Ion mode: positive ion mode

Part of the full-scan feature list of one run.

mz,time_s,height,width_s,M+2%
508.861,20,8.6e3,1,-
644.837,20,7.7e3,1,-
660.812,20,7.0e3,1,-
524.837,20,6.5e3,2,-
630.952,20,6.4e3,2,-
592.825,20,6.3e3,2,-
178.058,20,6.0e3,2,-
712.824,20,5.9e3,1,-
728.799,20,5.8e3,1,-
313.038,20,5.7e3,1,-
356.909,20,5.1e3,1,-
188.175,20,5.1e3,2,-
492.886,20,4.9e3,1,-
628.863,20,4.6e3,1,-
560.869,20,4.5e3,2,-
322.869,20,4.5e3,1,-
676.784,20,3.9e3,1,-
696.851,20,3.2e3,1,-
342.862,20,1.9e4,1,-
276.872,20,1.9e4,1,-
902.739,20,1.9e4,1,-
362.929,20,1.9e4,1,-
106.950,20,1.8e4,1,-
200.042,20,1.8e4,2,-
870.792,20,1.7e4,1,-
786.829,20,1.2e4,1,-
124.922,20,1.2e4,2,-
396.877,20,1.1e4,1,-
310.915,20,1.1e4,1,-
412.850,20,1.1e4,1,-
496.810,20,1.0e4,1,-
548.824,20,9.8e3,1,-
938.776,20,9.4e3,1,-
498.904,20,9.3e3,1,-
616.813,20,9.2e3,1,-
336.845,20,8.8e3,1,-
566.894,20,8.2e3,1,-
600.840,20,7.4e3,1,-
752.790,20,7.1e3,1,-
351.992,20,6.9e3,1,-
209.009,20,6.3e3,1,-
632.789,20,6.2e3,1,-
448.890,20,5.8e3,1,-
259.064,20,5.6e3,1,-
668.831,20,5.1e3,1,-
702.867,20,4.6e3,1,-
555.956,20,4.6e3,1,-
90.976,20,4.4e3,2,-
472.821,20,3.9e3,1,-
380.902,20,3.9e3,1,-
904.740,20,3.8e3,1,-
540.811,20,3.6e3,1,-
608.798,20,3.4e3,1,-
361.001,20,3.3e3,2,-
235.059,20,1.8e4,1,-
234.075,20,1.1e4,1,-
251.032,20,8.0e3,1,-
219.083,20,7.2e3,1,-
201.933,21,1.9e4,1,-
151.952,21,1.7e4,1,-
239.921,21,1.4e4,1,-
212.852,21,3.9e3,1,-
180.904,21,1.1e4,1,-
185.960,21,9.4e3,2,-
196.878,21,9.3e3,1,-
164.930,21,6.8e3,1,-
169.986,21,1.7e4,2,-
110.071,21,1.3e4,1,-
137.071,21,1.2e4,2,-
427.091,21,1.2e4,1,-
169.058,21,9.2e3,1,-
443.066,21,8.4e3,1,-
192.026,21,7.7e3,2,-
151.048,21,7.1e3,2,-
263.015,21,6.5e3,2,-
423.000,21,4.8e3,2,-
198.975,21,4.6e3,2,-
314.041,21,4.4e3,2,-
170.093,21,4.0e3,3,-
189.134,21,3.7e3,1,-
333.177,21,3.6e3,2,-
162.957,21,2.9e3,2,-
320.048,21,2.6e3,1,-
517.132,21,2.6e3,1,-
399.146,21,2.5e3,1,-
241.032,22,1.5e4,2,-
400.053,22,9.7e3,2,-
320.978,22,8.9e3,3,-
305.003,22,8.4e3,2,-
216.986,22,8.1e3,2,-
125.000,22,6.7e3,1,-
205.068,22,6.6e3,1,-
291.131,22,6.3e3,2,-
416.027,22,5.1e3,2,-
336.948,22,4.3e3,2,-
430.017,22,4.2e3,1,-
451.999,22,3.6e3,1,-
103.038,22,3.5e3,2,-
395.963,22,3.2e3,1,-
442.008,22,2.8e3,2,-
290.966,22,2.7e3,2,-
326.014,22,2.5e3,2,-
489.117,22,1.8e4,2,-
84.044,22,1.3e4,2,-
511.099,22,1.2e4,2,-
298.996,22,1.1e4,2,-
126.022,22,8.7e3,2,-
221.187,22,8.2e3,2,-
322.039,22,6.3e3,1,-
159.077,22,4.3e3,2,-
497.061,22,4.1e3,2,-
394.036,22,3.9e3,4,-
233.065,22,3.6e3,2,-
362.006,22,2.6e3,2,-
352.921,22,2.5e3,3,-
274.992,22,2.4e3,2,-
306.063,22,1.4e4,2,-
279.192,22,1.1e4,1,-
253.011,22,9.6e3,3,-
324.049,22,8.0e3,2,-
97.028,22,6.8e3,2,-
334.037,22,4.3e3,3,-
674.163,22,3.9e3,2,-
340.022,22,2.7e3,3,-
485.065,22,2.6e3,2,-
114.065,22,8.0e3,2,-
663.095,22,7.3e3,2,-
292.104,22,5.5e3,2,-
652.231,22,4.4e3,2,-
391.035,22,3.4e3,5,-
83.060,22,3.3e3,2,-
414.975,22,3.3e3,3,-
310.116,22,3.2e3,2,-
594.230,22,3.0e3,2,-
479.046,22,2.9e3,4,-
527.397,23,1.8e4,1,-
332.097,23,1.5e4,2,-
138.055,23,1.1e4,2,-
641.105,23,1.1e4,2,-
274.093,23,9.8e3,2,-
647.118,23,9.6e3,2,-
171.150,23,9.6e3,2,-
814.288,23,6.6e3,1,-
173.043,23,6.3e3,2,-
568.190,23,3.0e3,2,-
249.155,23,3.0e3,1,-
601.093,23,3.0e3,2,-
479.053,23,2.9e3,4,-
579.106,23,2.5e3,2,-
244.078,23,1.0e4,2,-
102.091,23,8.7e3,1,-
809.175,23,7.6e3,2,-
228.978,23,7.0e3,2,-
689.484,23,7.0e3,1,-
825.145,23,6.0e3,2,-
177.007,23,4.1e3,5,-
782.298,23,4.0e3,1,-
335.098,23,3.2e3,2,-
450.164,23,3.1e3,2,-
345.105,23,2.8e3,3,-
747.174,23,2.7e3,2,-
851.271,23,1.4e4,2,9
186.108,23,1.3e4,2,-
803.156,23,1.1e4,2,-
403.089,23,9.5e3,2,-
272.065,23,6.3e3,9,-
867.241,23,6.3e3,1,-
741.158,23,3.4e3,2,-
409.016,23,2.5e3,1,-
317.194,23,2.4e3,1,-
188.129,24,2.0e4,1,-
176.038,24,1.9e4,2,-
327.070,24,1.8e4,2,9
348.071,24,1.3e4,2,-
353.095,24,1.3e4,6,-
277.103,24,9.8e3,1,-
166.086,24,9.2e3,2,-
194.050,24,8.4e3,2,-
263.018,24,8.0e3,3,-
136.062,24,7.5e3,1,-
238.042,24,6.8e3,2,-
346.042,24,6.3e3,2,-
314.086,24,6.2e3,2,-
112.050,24,5.9e3,2,-
216.032,24,5.4e3,2,-
88.022,24,4.3e3,2,-
268.053,24,4.2e3,2,-
517.263,24,4.2e3,1,-
461.273,24,3.6e3,1,-
311.971,24,3.5e3,3,-
362.013,24,2.9e3,2,-
198.021,24,2.8e3,2,-
361.211,24,2.7e3,3,-
385.133,24,2.7e3,2,-
109.075,24,2.4e3,1,-
360.226,24,2.4e3,1,-
192.159,24,9.9e3,2,-
172.134,24,8.9e3,2,-
405.211,24,6.4e3,2,-
207.986,24,2.7e3,5,-
